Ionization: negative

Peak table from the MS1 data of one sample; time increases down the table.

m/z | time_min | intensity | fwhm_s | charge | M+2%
302.866 | 18.93 | 6.1e0 | 10 | - | -
144.897 | 18.94 | 1.4e1 | 11 | - | -
247.935 | 18.96 | 2.0e1 | 11 | - | -
451.669 | 18.96 | 1.6e1 | 7 | - | -
242.857 | 18.98 | 8.1e0 | 12 | - | -
526.689 | 18.98 | 3.0e0 | 11 | - | -
146.936 | 18.99 | 1.4e1 | 31 | - | -
671.551 | 18.99 | 4.3e0 | 10 | - | -
300.786 | 19.01 | 2.5e1 | 12 | - | -
145.899 | 19.01 | 1.3e1 | 8 | - | -
190.883 | 19.01 | 1.2e1 | 11 | - | -
180.857 | 19.03 | 1.4e1 | 6 | - | -
479.660 | 19.03 | 6.7e0 | 8 | - | -
592.565 | 19.03 | 4.1e0 | 9 | - | -
240.860 | 19.05 | 1.4e1 | 10 | - | -
394.822 | 19.05 | 1.3e1 | 7 | - | -
506.627 | 19.06 | 5.1e0 | 8 | - | -
101.968 | 19.06 | 4.1e0 | 10 | - | -
484.653 | 19.06 | 3.0e0 | 10 | - | -
218.824 | 19.08 | 1.4e1 | 8 | - | -
217.824 | 19.08 | 1.2e1 | 9 | - | -
451.681 | 19.08 | 1.1e1 | 7 | - | -
163.888 | 19.08 | 1.0e1 | 5 | - | -
342.839 | 19.08 | 6.7e0 | 10 | - | -
115.921 | 19.08 | 3.0e0 | 6 | - | -
264.809 | 19.10 | 4.1e0 | 6 | - | -
410.728 | 19.11 | 8.1e0 | 7 | - | -
301.784 | 19.13 | 2.0e1 | 8 | - | -
496.728 | 19.13 | 1.2e1 | 12 | - | -
160.842 | 19.13 | 5.1e0 | 8 | - | -
299.784 | 19.15 | 1.6e1 | 12 | - | -
360.719 | 19.15 | 1.1e1 | 8 | - | -
375.735 | 19.15 | 7.6e0 | 7 | - | -
244.857 | 19.16 | 7.5e0 | 8 | - | -
103.921 | 19.18 | 8.1e0 | 4 | - | -
328.911 | 19.18 | 5.1e0 | 8 | - | -
652.605 | 19.18 | 5.1e0 | 17 | - | -
593.569 | 19.18 | 5.1e0 | 11 | - | -
609.632 | 19.20 | 7.1e0 | 5 | - | -
148.900 | 19.22 | 1.4e1 | 10 | - | -
258.828 | 19.22 | 1.0e1 | 8 | - | -
242.861 | 19.22 | 6.1e0 | 11 | - | -
539.709 | 19.22 | 5.1e0 | 11 | - | -
214.825 | 19.23 | 9.0e0 | 6 | - | -
229.814 | 19.23 | 5.1e0 | 11 | - | -
144.896 | 19.25 | 1.7e1 | 6 | - | -
542.717 | 19.25 | 8.6e0 | 5 | - | -
533.740 | 19.25 | 5.1e0 | 6 | - | -
306.787 | 19.27 | 2.2e1 | 7 | - | -
116.930 | 19.27 | 7.1e0 | 6 | - | -
310.775 | 19.28 | 1.5e1 | 7 | - | -
216.825 | 19.28 | 1.3e1 | 7 | - | -
136.896 | 19.28 | 7.1e0 | 7 | - | -
188.879 | 19.28 | 5.1e0 | 9 | - | -
145.895 | 19.30 | 1.3e1 | 9 | - | -
186.889 | 19.30 | 8.1e0 | 6 | - | -
176.839 | 19.30 | 7.1e0 | 9 | - | -
222.828 | 19.30 | 5.1e0 | 9 | - | -
348.843 | 19.30 | 3.0e0 | 8 | - | -
646.641 | 19.32 | 6.1e0 | 5 | - | -
525.723 | 19.32 | 4.5e0 | 6 | - | -
501.674 | 19.33 | 1.4e1 | 5 | - | -
446.666 | 19.33 | 6.6e0 | 10 | - | -
374.697 | 19.37 | 8.1e0 | 8 | - | -
372.716 | 19.37 | 7.6e0 | 10 | - | -
190.921 | 19.37 | 4.3e0 | 7 | - | -
142.895 | 19.39 | 1.3e1 | 12 | - | -
184.888 | 19.39 | 9.9e0 | 10 | - | -
357.719 | 19.39 | 7.9e0 | 7 | - | -
115.921 | 19.39 | 5.1e0 | 10 | - | -
